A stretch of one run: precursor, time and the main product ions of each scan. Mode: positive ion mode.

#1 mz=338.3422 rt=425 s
99.1148,44
107.0860,100
131.0884,57
135.0801,48
149.1319,77
218.1017,28
258.1944,43
268.2945,38
303.2995,46
322.3263,34

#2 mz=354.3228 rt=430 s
75.0282,19
131.0741,12
131.0888,15
295.2819,12
313.2905,72
321.3084,12
331.3036,100
332.3056,45
337.2224,12
338.3416,68
349.3137,13
350.3133,12
352.2672,12
354.3201,62

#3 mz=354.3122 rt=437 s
93.0355,13
119.0630,10
129.0736,14
131.0890,21
147.0824,14
181.1938,10
261.1924,8
310.3114,14
313.2942,16
314.2933,11
331.3008,100
332.3056,29
336.2968,8
338.3471,10

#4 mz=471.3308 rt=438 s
124.0813,5
155.1008,5
181.1545,5
213.1684,7
217.9618,5
223.8100,9
262.8317,6
297.2740,10
307.2653,6
309.2203,5
362.2418,6
469.2727,5
469.3088,8
471.3313,100

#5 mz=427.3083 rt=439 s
151.1424,9
175.1150,11
211.1468,8
281.2415,6
343.2606,6
351.1212,5
374.0099,9
374.2642,7
384.7291,4
388.8085,5
425.2786,5
425.3704,5
427.3032,100

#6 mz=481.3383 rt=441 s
89.0587,18
133.0868,9
177.1106,8
182.8576,5
221.1377,8
222.0782,6
227.0406,7
283.2634,100
284.2637,45
308.8249,6
309.1915,5
427.2692,5
479.3424,29
479.3891,10

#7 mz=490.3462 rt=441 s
95.0870,6
133.0857,15
166.0907,5
171.1413,11
177.1139,5
188.1057,7
197.8903,4
200.1273,4
283.2650,100
284.2619,15
351.7394,5
487.3574,11
488.3052,13
488.8022,9

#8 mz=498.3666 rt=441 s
89.0576,8
133.0848,14
142.0930,8
143.0359,7
179.1927,7
203.7938,7
239.2356,14
283.2638,100
284.2667,25
435.3145,10
495.3329,23
495.5716,7
495.8064,14
496.3318,7

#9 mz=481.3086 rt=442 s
89.0595,16
133.0874,16
134.0886,3
144.0782,2
155.1003,2
177.1134,6
221.1353,6
239.2378,3
243.1545,2
265.1635,2
283.2638,70
284.2664,15
479.3345,5
481.3063,100

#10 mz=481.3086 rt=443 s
89.0593,11
109.1014,1
133.0854,9
177.1127,5
210.1169,2
221.1379,3
239.2352,3
265.1609,2
283.2621,45
284.2701,7
285.2702,1
479.3332,4
481.3069,100

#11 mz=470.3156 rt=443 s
87.0438,3
89.0576,11
144.0751,3
177.1051,4
241.1443,3
283.2080,4
283.2634,100
284.2625,11
285.1958,4
287.2759,4
319.1242,4
468.3004,4

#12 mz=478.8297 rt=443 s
89.0604,14
95.0846,4
133.0857,26
143.1123,4
173.0807,4
177.1109,14
210.1211,5
221.1345,4
239.2381,13
283.1738,6
283.2624,100
284.2661,15
466.0727,4
470.3250,7

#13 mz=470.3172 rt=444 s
95.0858,5
109.0974,3
131.0712,6
133.0887,7
166.0873,3
186.1453,4
239.2389,5
282.6958,4
283.2622,100
284.2681,27
303.9715,4
457.2807,5
467.3771,5
470.3171,7

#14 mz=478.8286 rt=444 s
89.0599,15
121.1139,4
133.0870,12
134.0916,7
139.1575,3
171.1374,3
199.1726,4
239.2387,8
243.1617,4
283.2632,100
284.2667,30
457.3297,4
470.3163,3
473.2826,3

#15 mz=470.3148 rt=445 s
81.0709,5
83.0882,10
89.0589,14
109.0978,6
137.1327,5
182.1588,4
243.2790,5
283.2626,100
284.2707,17
329.2347,4
329.7461,4
421.2419,8
459.2885,5
470.3204,16

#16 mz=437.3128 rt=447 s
83.0865,9
85.0632,6
89.0646,8
90.0593,6
95.0845,10
98.9832,25
133.0873,16
134.0883,6
177.1085,12
239.2389,6
267.1755,8
283.2629,100
284.2686,20
377.2770,6

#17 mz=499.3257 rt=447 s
87.0479,3
89.0600,6
199.1697,4
203.1205,4
210.1157,3
227.1980,5
283.2596,5
321.2793,5
351.2524,4
460.7365,4
481.3649,3
496.3329,5
497.3416,12
499.3249,100

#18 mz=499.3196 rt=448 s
133.0842,8
137.1304,8
146.0924,12
155.0982,9
240.0848,6
261.2738,11
301.2929,10
302.0786,14
310.2864,10
353.3268,14
441.3445,8
492.3027,8
497.3423,22
499.3240,100

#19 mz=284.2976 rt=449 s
86.1019,23
95.0841,32
97.0653,28
175.0129,30
208.8746,16
229.1915,23
242.2439,29
242.2763,26
253.9132,19
266.2609,21
284.2956,100

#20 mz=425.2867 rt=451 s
131.0619,3
133.0837,3
135.1142,3
195.1379,4
209.0048,3
276.1547,3
313.2488,2
367.2805,2
384.2707,2
418.8529,5
423.2500,3
425.2897,100

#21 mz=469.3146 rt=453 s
86.0959,2
109.0982,1
123.1105,1
133.0767,1
198.0876,2
283.2644,5
309.2632,1
411.3040,1
413.3097,1
466.2969,2
466.5163,2
467.3037,1
467.5462,2
469.3145,100

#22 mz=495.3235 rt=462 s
89.0566,11
95.0864,13
177.1142,19
193.9292,10
267.1863,11
283.2630,100
284.2643,51
359.7131,10
375.6822,11
475.9144,9
477.3739,12
485.3385,18
493.3477,14
495.3308,94

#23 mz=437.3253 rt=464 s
98.9845,77
102.1167,3
116.9889,3
164.0580,3
169.1692,4
175.0781,5
195.9939,3
267.1694,3
298.9604,4
375.1430,2
375.2804,2
421.4820,6
422.3473,3
437.3265,100

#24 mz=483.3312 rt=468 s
481.3496,100
483.3297,22

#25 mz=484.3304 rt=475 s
87.0445,8
107.0864,6
111.1187,6
133.0942,7
166.2030,8
172.1450,8
232.1412,6
311.2497,6
311.2937,100
312.2957,17
333.2005,9
464.4114,7
481.2617,8
482.4277,9

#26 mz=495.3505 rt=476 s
89.0605,19
133.0854,22
155.0990,5
177.1133,10
199.1282,3
267.2651,5
311.2945,100
312.2982,25
313.2976,5

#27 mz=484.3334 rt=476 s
89.0610,6
97.1034,5
133.0835,7
166.0911,7
183.1678,6
227.2007,8
267.2811,5
311.1861,6
311.2953,100
312.2939,15
313.3006,11
333.1964,5
481.5549,5
482.3509,4

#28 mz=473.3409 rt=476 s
81.0714,5
89.0593,16
102.0685,4
133.0878,22
135.1153,4
171.1349,6
177.1117,15
227.2012,10
266.9018,5
310.1966,4
311.2933,100
312.2981,36
352.0246,6
471.3309,9

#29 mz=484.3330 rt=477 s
81.0694,5
89.0579,8
97.0994,4
133.0856,7
137.1323,5
144.0742,3
177.1100,3
188.1029,4
267.2666,5
311.2928,100
312.2980,24

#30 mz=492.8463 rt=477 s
89.0586,14
102.0113,4
133.0867,9
144.0495,3
177.1120,11
221.1402,7
286.1949,3
311.2596,5
311.2952,100
312.2982,15
484.3318,4
484.8242,5

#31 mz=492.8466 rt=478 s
89.0600,19
133.0868,15
134.0918,5
146.0953,3
177.1110,8
221.1422,6
253.0870,3
258.0930,4
267.2674,4
297.2803,4
309.1860,4
311.2938,100
312.3000,20
448.9081,3

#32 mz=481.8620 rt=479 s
87.0425,9
89.0607,9
115.1145,10
139.1500,6
152.1047,6
177.1095,7
210.1106,7
227.2062,8
267.2677,11
311.2926,100
312.2919,12
313.2982,8
463.4034,8
480.3036,11

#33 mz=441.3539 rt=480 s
97.1039,6
109.1032,6
111.1141,10
123.1200,10
133.0842,5
155.1169,5
174.9498,8
199.1689,6
238.1397,7
267.2795,9
311.2717,12
311.2968,24
439.5070,7
441.3519,100

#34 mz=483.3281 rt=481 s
79.0578,11
161.1309,15
199.1661,11
203.1159,8
227.0593,10
231.1948,8
272.9346,11
284.2753,8
365.2672,9
431.7568,11
437.2284,10
463.3826,9
481.2616,11
483.3249,100

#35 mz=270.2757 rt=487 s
97.1068,70
129.0568,87
167.1043,100
268.2664,73

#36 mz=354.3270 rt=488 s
75.0287,13
77.0021,10
93.0413,8
125.1334,8
125.1490,9
129.0763,20
131.0894,14
145.1034,13
147.0813,16
251.2980,9
313.2884,35
331.3067,100
332.3096,17
349.3108,10

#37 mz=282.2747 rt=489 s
89.0582,17
95.0859,6
111.1202,10
125.1339,13
135.1167,9
139.1158,6
196.1993,5
212.1738,11
220.8725,9
282.2788,100

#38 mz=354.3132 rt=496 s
79.0482,11
99.0561,21
113.0770,14
117.0629,15
121.0988,15
131.0873,26
147.0821,18
178.1416,14
294.2814,11
295.2793,17
331.2649,11
331.3025,100
332.3104,21
354.3116,21

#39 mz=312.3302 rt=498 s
77.0057,100
81.0679,94
83.0872,69
85.0620,46
95.0152,63
135.0812,71
157.0828,69
270.2761,100
279.2350,74
289.2787,60
293.2852,91

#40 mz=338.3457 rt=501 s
83.0845,16
97.0577,9
97.1009,18
111.1177,16
114.0916,9
135.1148,15
149.1290,14
153.0190,10
163.1499,10
191.1717,10
227.2214,8
282.2794,10
321.3115,14
338.3438,100

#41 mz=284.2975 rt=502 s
89.0555,6
121.1030,11
128.0705,5
163.0742,8
225.0517,7
228.2038,8
242.2836,7
244.8801,11
265.2532,7
284.2968,100

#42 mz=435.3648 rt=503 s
98.9843,100
116.9953,12
147.1655,4
267.1767,4
433.2957,11

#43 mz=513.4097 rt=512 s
85.1024,4
97.0988,4
98.9864,4
116.0780,3
158.1314,3
186.1259,3
204.1537,5
233.1780,4
243.2480,3
311.2902,3
312.1659,5
367.2181,3
511.3602,74
513.4153,100

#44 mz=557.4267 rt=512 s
86.0567,11
87.0471,23
93.0712,12
117.0960,39
133.0820,12
137.1026,14
173.1530,18
177.1398,11
217.1884,11
244.1631,11
312.2940,15
355.2662,10
554.3934,13
555.3911,100

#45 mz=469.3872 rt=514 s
95.0852,4
268.8418,5
299.3017,4
368.7098,4
420.3840,4
466.3095,4
466.4250,4
466.5030,15
466.5387,22
467.3330,37
467.3768,4
467.4430,6
467.5065,12
469.3815,100

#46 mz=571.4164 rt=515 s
81.0347,8
87.0482,15
115.0735,8
115.1118,30
117.0900,12
166.1290,6
173.1536,9
185.1342,28
214.1565,23
227.1997,7
243.1782,9
371.2467,9
569.4022,100
569.5771,6

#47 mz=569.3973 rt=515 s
81.0317,15
86.0637,11
98.1052,12
115.1117,34
173.1531,24
214.1606,16
231.1972,26
289.2064,11
371.2226,11
372.2503,12
551.4095,12
566.5576,15
567.3882,11
569.4043,100

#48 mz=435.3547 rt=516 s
98.9836,100
116.9945,20
194.9922,4
196.9756,4
197.0122,8
213.0059,4
267.1786,7
433.2997,12

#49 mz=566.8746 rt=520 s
89.0621,12
115.0766,9
189.1304,9
199.1678,22
219.1107,9
227.1997,100
228.2046,21
265.2552,26
281.2956,19
282.2761,28
299.3070,11
310.3115,54
311.2939,14
566.8753,85

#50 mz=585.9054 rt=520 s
117.0495,24
227.2030,100
231.0402,19
255.2303,23
260.8857,20
345.3412,26
406.7754,19
420.3003,20
447.2992,19
449.3881,21
465.3891,22
527.3466,19
558.0226,29
585.9082,32

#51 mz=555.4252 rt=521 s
87.0452,6
124.0856,4
177.1461,5
214.1321,4
221.2285,4
227.2050,28
228.2013,6
249.0555,4
421.3309,4
552.0368,7
553.2917,5
553.3500,10
553.3995,6
555.4276,100

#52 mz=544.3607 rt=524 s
81.0283,9
81.0721,9
117.0954,12
193.1277,9
227.1985,28
229.1305,9
283.2739,9
319.1391,9
359.2828,11
371.3705,11
423.2704,9
541.3773,12
542.3840,12
544.3594,100

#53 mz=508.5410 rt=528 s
120.0868,5
137.1001,6
147.1164,5
206.1403,5
227.1992,6
242.2833,5
257.2672,9
272.2890,4
282.2768,5
284.2856,10
327.1954,4
429.3091,5
506.3270,6
508.5429,100

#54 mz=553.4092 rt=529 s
95.0870,3
99.0860,4
145.0950,3
203.1292,5
282.2805,4
311.3004,3
316.6886,3
436.3024,4
537.5840,3
550.5510,3
551.3652,5
551.5114,8
551.7103,3
553.4076,100

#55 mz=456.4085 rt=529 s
96.0912,72
109.0674,83
187.1526,64
188.0287,78
197.1352,83
227.2114,100
243.1222,75
309.2139,58
395.0536,75
415.3613,58
438.4173,97
441.3402,92
441.4128,67
454.4254,58

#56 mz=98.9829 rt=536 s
80.9760,9
98.9840,100

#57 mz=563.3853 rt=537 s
87.0447,18
99.0825,16
117.0918,16
175.1342,32
186.1218,17
276.8623,13
281.2948,24
282.2803,100
302.2048,14
310.3114,56
353.3452,11
500.4593,10
560.3791,22
561.3295,68

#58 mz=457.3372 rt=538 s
103.0390,18
145.0974,19
147.1107,16
168.1400,12
171.0145,32
209.0250,15
215.1383,13
296.2896,16
355.3315,12
439.3951,30
454.8878,13
457.3439,100

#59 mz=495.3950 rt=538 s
89.0603,11
98.9834,100
99.0828,11
133.0811,10
178.1209,11
267.1707,30
368.3360,12
435.3649,60
436.3668,16
453.4611,10
457.3451,12
458.3611,10
492.3952,10
493.2220,14

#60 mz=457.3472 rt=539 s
121.0135,10
186.1275,11
199.0217,13
208.0813,8
238.1926,10
271.1498,8
289.1534,12
337.1093,11
340.3277,10
400.0811,9
422.2920,8
439.3899,7
454.3982,7
457.3458,100

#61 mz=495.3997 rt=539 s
98.9834,100
116.9936,13
124.1136,13
157.1109,10
158.1525,11
243.2881,15
267.1741,16
268.1811,11
325.0038,11
357.1484,12
435.3490,14
458.3545,13
474.3595,12
478.5273,10

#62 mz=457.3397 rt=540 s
80.0552,6
87.0833,9
149.0953,12
152.9966,6
155.0219,5
171.0218,6
313.2919,5
353.3416,5
354.2341,5
399.2536,10
438.3994,6
455.0685,5
455.3250,5
457.3453,100

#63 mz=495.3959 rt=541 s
98.9841,100
111.9348,8
158.1285,9
267.1699,48
269.0324,8
283.1748,8
359.3141,9
435.3630,29
436.3686,10
453.3283,8
467.2166,10
493.2180,12
493.2906,9
493.5493,14

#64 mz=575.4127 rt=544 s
81.0323,16
117.0907,100
175.1321,25
186.1249,36
204.1548,23
215.1478,15
221.1575,15
233.1761,67
291.2079,23
352.2544,18
389.2617,18
559.4754,17
573.3914,24
575.4128,31

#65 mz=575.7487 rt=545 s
99.0821,14
117.0914,100
166.1349,24
175.1297,52
186.1239,56
215.1453,21
216.1603,14
233.1745,21
262.2045,15
282.2750,24
291.2100,13
302.7045,15
324.2855,15
487.3178,16

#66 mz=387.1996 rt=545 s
103.0380,7
216.9219,7
223.0583,6
225.0403,5
322.3375,9
339.3397,10
341.1884,6
345.1389,5
359.2036,5
371.2215,6
385.2112,5
385.2363,5
385.2972,5
387.2003,100

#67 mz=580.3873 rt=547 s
117.0910,26
133.0820,14
157.1220,10
186.1228,14
215.1382,15
227.1993,16
233.1801,10
255.2244,11
273.1863,14
296.2545,12
324.2923,9
535.5378,13
573.4034,10
580.3867,100

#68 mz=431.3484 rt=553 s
97.1020,4
98.9841,100
116.9936,16
132.0965,4
165.0910,13
167.0720,16
180.1071,4
205.0797,5
207.0983,5
267.1727,7
429.2463,7
429.2864,17
429.3742,7
431.3510,29

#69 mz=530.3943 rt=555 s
119.0867,5
164.0825,11
165.0909,31
238.2597,6
265.1048,10
363.1663,5
430.3792,100
431.2932,5
431.3879,34
432.3800,6
485.3263,8
510.4821,5
527.3976,6
528.4663,5

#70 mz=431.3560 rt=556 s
90.9750,9
98.9840,100
116.9947,7
165.0897,17
167.0677,22
177.0560,7
177.0872,10
179.1065,9
189.0909,9
219.1404,9
429.2770,21
429.3167,8
429.3682,18
431.3549,48

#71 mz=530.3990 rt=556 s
83.0867,11
95.0843,7
98.9836,8
136.0886,6
137.0934,10
164.0810,19
165.0921,53
166.0971,12
430.3802,100
431.3890,36
432.3735,6
527.3910,8
528.4974,12
530.4011,8

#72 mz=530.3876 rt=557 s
87.0427,12
165.0921,34
166.0957,19
175.1299,10
208.9135,7
255.2131,9
311.2983,8
419.8710,11
430.3793,100
431.3816,29
510.4334,8
510.4869,12
511.4844,8
530.3835,9

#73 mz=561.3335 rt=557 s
124.0863,12
179.0990,4
227.1943,6
281.2943,15
282.2799,80
299.3090,15
309.3234,10
310.1967,4
310.3092,100
311.3088,5
327.3372,8
559.3824,38
559.5119,5
561.3275,38

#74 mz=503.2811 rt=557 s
98.9820,6
146.9105,11
154.0869,7
175.1347,13
219.1816,10
255.2336,9
262.2573,8
321.2332,6
342.2024,11
357.2007,6
425.3337,13
457.2688,26
501.3318,9
503.2837,100

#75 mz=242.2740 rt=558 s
85.1014,100
125.1002,29

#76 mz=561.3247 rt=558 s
124.0854,17
281.2947,21
282.2796,100
283.2862,7
299.3030,14
309.3255,7
310.3106,81
311.1809,4
311.3102,9
327.3337,6
559.1260,5
559.3820,33
559.5212,5
561.3292,32

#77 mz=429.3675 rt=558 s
96.0888,8
125.0705,12
128.1062,11
135.1178,10
151.0679,10
164.0805,10
165.0902,30
167.0740,15
190.8976,9
205.1217,10
306.2254,11
345.1468,9
422.2835,10
427.3043,100

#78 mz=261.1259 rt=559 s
132.0369,6
180.0812,6
217.0792,5
244.1653,8
261.1291,100

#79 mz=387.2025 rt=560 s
115.0722,26
153.1262,12
269.2065,20
283.1605,25
326.9940,19
327.2103,17
338.3318,13
341.1871,19
342.1908,31
349.2033,17
384.2111,18
385.2533,100
385.2982,35
385.3325,18

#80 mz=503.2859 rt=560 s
157.1223,8
230.0606,11
235.1834,11
241.1042,6
242.2827,9
286.8423,9
309.2811,10
319.1337,6
333.1071,8
353.2286,7
356.2751,7
458.9189,6
501.3556,21
503.2826,100

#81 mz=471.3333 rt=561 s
89.0594,8
113.1292,9
150.1376,9
169.1230,7
244.1878,11
296.9286,8
353.2024,13
362.9851,8
375.0424,14
411.7916,10
412.1545,7
468.4460,12
469.3404,7
471.3294,100

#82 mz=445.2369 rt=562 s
123.1139,13
149.1281,6
151.1514,7
167.0396,9
233.2259,8
248.0775,11
277.0680,12
299.1462,8
315.0873,8
389.3221,13
399.2405,16
443.3301,67
443.4523,9
445.2376,100

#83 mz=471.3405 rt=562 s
105.0677,60
133.0758,47
135.0772,56
277.1286,70
277.2059,49
301.1013,44
305.1550,79
321.9854,65
398.3411,51
424.3885,47
457.3032,56
468.5359,100
468.9899,60
469.4570,44

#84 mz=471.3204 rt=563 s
77.0051,88
105.0729,100
135.1171,60
188.1235,52
210.1051,52
241.1517,48
266.1912,62
284.1698,60
363.1667,43
391.3073,38
402.7435,67
468.4429,50
469.3978,50
469.4743,60

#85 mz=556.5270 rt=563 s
87.0428,25
88.0488,19
124.0885,48
133.0878,35
247.1461,18
264.2705,24
270.2794,55
332.2434,20
536.4989,25
538.5154,71
539.5201,27
553.1978,19
553.3286,34
554.4255,100

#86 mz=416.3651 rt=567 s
110.1083,7
119.0857,12
122.0729,5
125.0567,5
133.1034,7
144.0888,5
150.0666,7
151.0756,41
177.0908,10
191.1071,17
192.1104,6
263.0947,6
291.2315,6
416.3621,100

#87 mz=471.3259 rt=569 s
133.0960,10
194.0830,8
202.1649,9
267.1875,9
282.9735,8
385.1237,9
425.2944,7
429.9982,7
468.3851,8
468.4456,11
469.3090,21
469.3925,9
469.4536,9
471.3264,100

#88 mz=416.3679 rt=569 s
89.0611,14
119.0849,33
137.0568,13
138.1078,11
150.0656,9
151.0761,54
152.0765,27
173.0297,9
191.1069,17
192.1062,10
219.1352,13
246.1788,9
414.2835,11
416.3645,100

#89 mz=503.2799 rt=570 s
95.0880,7
185.9805,9
242.1066,6
269.0542,7
333.1614,7
334.3503,7
339.2290,8
399.2249,7
445.3282,8
457.2728,9
458.2873,11
501.3455,21
501.3984,13
503.2822,100

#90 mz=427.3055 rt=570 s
83.0861,7
109.0996,6
114.1350,9
156.0087,8
165.0926,10
167.0692,7
177.0876,6
204.1111,6
205.1208,8
217.0213,6
393.2068,7
408.3989,10
409.2746,6
427.3055,100

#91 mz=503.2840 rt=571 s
130.0446,5
131.0503,8
201.1606,5
235.1302,5
280.1309,6
337.9808,5
368.3493,5
399.2389,12
411.2673,6
457.2692,5
477.4083,6
500.3618,9
501.3717,12
503.2793,100

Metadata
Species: Homo sapiens
Mass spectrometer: maXis
Preparation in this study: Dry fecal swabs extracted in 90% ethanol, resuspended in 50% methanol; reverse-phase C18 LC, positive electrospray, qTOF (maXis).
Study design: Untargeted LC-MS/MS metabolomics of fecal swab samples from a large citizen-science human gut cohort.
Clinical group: unhealthy (not otherwise specified)
Material: feces
Extract: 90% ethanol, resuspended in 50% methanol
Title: AmericanGut3K dataset
